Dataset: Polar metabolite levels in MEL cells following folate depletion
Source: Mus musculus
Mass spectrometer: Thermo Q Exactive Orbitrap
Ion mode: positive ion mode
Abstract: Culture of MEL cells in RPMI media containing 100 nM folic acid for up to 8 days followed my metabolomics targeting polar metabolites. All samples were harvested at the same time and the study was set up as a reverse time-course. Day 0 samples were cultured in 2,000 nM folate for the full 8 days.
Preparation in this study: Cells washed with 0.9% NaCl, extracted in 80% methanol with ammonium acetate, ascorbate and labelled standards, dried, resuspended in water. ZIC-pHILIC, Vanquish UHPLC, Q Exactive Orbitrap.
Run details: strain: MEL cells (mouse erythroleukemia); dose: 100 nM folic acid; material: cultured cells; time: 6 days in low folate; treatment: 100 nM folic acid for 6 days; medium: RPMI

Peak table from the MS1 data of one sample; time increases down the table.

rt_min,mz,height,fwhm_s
12.89,189.134,1.5e5,21
12.89,330.072,8.9e4,37
12.89,129.138,8.0e4,23
12.89,89.107,7.1e4,38
12.89,162.125,5.9e4,14
12.93,340.063,6.7e5,16
12.93,162.132,6.5e5,19
12.93,328.057,3.7e5,12
12.93,172.133,3.4e5,521
12.93,243.157,2.9e5,24
12.93,247.166,9.6e4,195
12.93,362.045,5.8e4,12
12.97,548.965,8.3e4,15
12.97,309.079,7.8e4,12
12.97,744.863,6.5e4,9
12.97,344.031,6.4e4,9
12.97,177.033,5.6e4,12
12.99,526.997,3.3e5,15
13.05,372.035,2.4e5,13
13.05,127.061,1.0e5,33
13.07,659.670,6.2e4,7
13.08,422.035,9.1e4,15
13.12,545.966,4.6e5,15
13.12,563.977,4.4e5,16
13.12,561.944,3.6e5,17
13.12,545.981,3.2e5,16
13.12,444.031,3.2e5,18
13.12,598.068,3.0e5,13
13.12,405.009,2.8e5,13
13.12,586.994,1.5e5,14
13.12,562.993,1.2e5,20
13.12,603.023,8.8e4,10
13.15,258.110,2.0e5,10
13.15,152.057,1.5e5,23
13.15,567.961,9.0e4,16
13.15,364.065,7.9e4,18
13.15,715.225,6.6e4,15
13.15,262.050,6.4e4,11
13.17,583.926,1.2e5,20
13.20,857.369,1.6e5,43
